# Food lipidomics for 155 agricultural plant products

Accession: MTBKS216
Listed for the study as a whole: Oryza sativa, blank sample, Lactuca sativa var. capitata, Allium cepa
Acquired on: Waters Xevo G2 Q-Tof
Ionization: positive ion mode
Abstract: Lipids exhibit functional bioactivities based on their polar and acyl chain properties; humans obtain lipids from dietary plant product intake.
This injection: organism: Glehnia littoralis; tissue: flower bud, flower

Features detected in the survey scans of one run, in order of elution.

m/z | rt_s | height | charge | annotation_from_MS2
365.106 | 14 | 2.4e3 | - |
203.054 | 14 | 8.0e3 | - |
381.074 | 14 | 2.3e3 | 1 |
465.104 | 14 | 6.0e3 | 1 |
275.076 | 14 | 3.3e3 | - |
303.051 | 15 | 1.1e4 | 1 |
611.159 | 15 | 1.1e4 | 1 |
403.043 | 15 | 1.0e4 | 1 |
447.106 | 15 | 5.4e3 | 1 |
187.042 | 15 | 2.0e3 | - |
645.217 | 16 | 7.5e3 | - |
291.048 | 16 | 6.4e3 | - |
661.214 | 16 | 3.9e3 | - |
455.154 | 16 | 3.7e3 | - |
605.185 | 16 | 3.7e3 | - |
463.101 | 17 | 7.7e3 | 1 |
293.104 | 17 | 7.1e3 | - |
263.093 | 17 | 4.9e3 | - |
493.111 | 17 | 2.7e3 | - |
439.156 | 17 | 2.5e3 | - |
259.097 | 17 | 2.5e3 | - |
247.099 | 18 | 8.3e4 | 1 | C14H15O4+
285.018 | 18 | 2.9e3 | - |
299.092 | 20 | 2.1e4 | - |
291.124 | 20 | 1.5e4 | 1 |
231.030 | 20 | 1.5e4 | - |
480.129 | 20 | 6.9e3 | 1 |
317.102 | 20 | 5.6e3 | - |
232.035 | 20 | 4.4e3 | - |
484.230 | 20 | 3.9e3 | - |
187.039 | 20 | 2.4e3 | - |
485.235 | 20 | 2.1e3 | - |
217.050 | 22 | 1.4e6 | 1 | Bergapten, C12H8O4 [M+H]+
247.060 | 22 | 1.0e6 | 1 |
433.091 | 22 | 1.1e4 | 1 |
450.117 | 22 | 7.9e3 | 1 |
323.127 | 22 | 2.4e3 | - |
468.239 | 22 | 2.0e3 | - |
261.112 | 24 | 1.5e4 | 1 |
277.107 | 24 | 7.4e3 | 1 |
202.027 | 24 | 2.7e3 | - |
434.232 | 24 | 2.0e3 | - |
287.091 | 26 | 1.1e5 | - |
219.030 | 26 | 3.1e4 | - |
231.102 | 28 | 1.0e4 | 1 |
306.206 | 28 | 8.2e3 | 1 |
271.097 | 31 | 2.9e6 | 1 | C16H15O4+
203.035 | 31 | 1.8e6 | 1 | C11H7O4+
288.123 | 31 | 1.1e5 | 1 |
271.316 | 31 | 3.0e4 | - |
558.210 | 31 | 1.9e4 | 1 |
293.079 | 31 | 7.1e3 | - |
229.050 | 31 | 5.8e3 | - |
309.053 | 31 | 3.6e3 | - |
271.142 | 33 | 4.5e4 | 1 |
339.159 | 33 | 2.9e3 | - |
588.222 | 36 | 2.0e4 | 1 |
245.045 | 36 | 1.2e4 | - |
323.089 | 36 | 8.5e3 | - |
339.063 | 36 | 4.3e3 | - |
215.034 | 36 | 2.7e3 | - |
301.107 | 38 | 2.5e6 | 1 |
233.045 | 38 | 1.2e6 | 1 | C12H9O5+
318.134 | 38 | 8.7e4 | 1 |
301.338 | 38 | 2.5e4 | - |
245.044 | 38 | 1.1e4 | - |
601.206 | 38 | 7.5e3 | - |
369.169 | 38 | 7.2e3 | - |
302.463 | 38 | 7.1e3 | - |
231.029 | 38 | 6.2e3 | - |
302.197 | 38 | 5.8e3 | - |
359.160 | 38 | 3.6e3 | - |
301.620 | 38 | 3.2e3 | - |
332.147 | 38 | 3.0e3 | - |
302.608 | 38 | 2.6e3 | - |
301.900 | 38 | 2.5e3 | - |
618.232 | 40 | 4.0e4 | 1 |
233.124 | 40 | 6.3e3 | - |
346.166 | 42 | 3.2e3 | - |
329.137 | 45 | 6.2e3 | - |
243.173 | 47 | 2.0e3 | - |
245.119 | 53 | 2.3e3 | - |
277.179 | 64 | 5.3e3 | - |
219.066 | 68 | 3.9e3 | - |
275.128 | 68 | 6.6e3 | - |
137.133 | 68 | 5.5e3 | 1 |
225.164 | 70 | 6.4e3 | - |
359.148 | 71 | 1.2e5 | 1 |
259.097 | 71 | 6.7e3 | 1 |
285.220 | 71 | 2.9e3 | - |
155.087 | 71 | 2.5e3 | 1 |
243.175 | 73 | 5.9e3 | - |
355.153 | 74 | 2.0e5 | 1 |
287.091 | 74 | 9.1e4 | 1 |
219.030 | 74 | 4.4e4 | 1 |
413.208 | 74 | 6.9e3 | - |
726.324 | 74 | 6.4e3 | - |
372.180 | 74 | 3.2e3 | 1 |
365.211 | 74 | 3.0e3 | - |
316.282 | 76 | 3.0e3 | - |
